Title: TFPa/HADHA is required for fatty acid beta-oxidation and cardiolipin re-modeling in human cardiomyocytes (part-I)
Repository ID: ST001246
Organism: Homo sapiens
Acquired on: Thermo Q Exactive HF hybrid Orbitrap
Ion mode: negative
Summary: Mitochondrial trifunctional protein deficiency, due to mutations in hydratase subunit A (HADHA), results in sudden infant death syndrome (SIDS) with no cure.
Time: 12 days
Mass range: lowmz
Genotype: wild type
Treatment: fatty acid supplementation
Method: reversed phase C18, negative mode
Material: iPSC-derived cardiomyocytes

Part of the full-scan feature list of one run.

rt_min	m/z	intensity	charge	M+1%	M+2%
12.76	364.9515	1.3e5	-	-	-
12.77	200.9446	1.5e5	-	-	-
12.77	492.9912	1.4e5	-	-	-
12.77	214.0797	5.5e5	-	-	-
12.77	212.0965	1.4e5	-	-	-
12.77	212.9283	1.4e5	-	-	-
12.77	215.8965	1.3e5	-	-	-
12.77	208.3536	1.3e5	-	-	-
12.78	329.0208	1.2e5	-	-	-
12.79	211.2294	1.2e5	-	-	-
12.79	212.9248	1.2e5	-	-	-
12.80	134.8935	6.8e5	-	-	-
12.80	411.0238	1.6e5	-	-	-
12.81	247.0176	1.5e5	-	-	-
12.81	118.9257	1.4e5	-	-	-
12.82	212.1335	6.6e5	1	12	-
12.84	118.9230	1.2e5	-	-	-
12.85	212.1299	7.0e5	-	-	-
12.85	120.0555	4.1e5	-	-	-
12.85	200.8925	1.8e5	-	-	-
12.85	146.0237	1.4e5	-	-	-
12.86	134.8935	7.3e5	-	-	-
12.86	198.8965	1.9e5	-	-	-
12.87	212.0209	5.5e5	-	-	-
12.87	106.0398	4.6e5	-	-	-
12.87	211.2271	1.6e5	-	-	-
12.87	212.9270	1.5e5	-	-	-
12.88	492.9910	1.3e5	-	-	-
12.92	119.9458	4.4e5	-	-	-
12.93	132.0556	3.0e5	-	-	-
12.94	212.0211	4.9e5	-	-	-
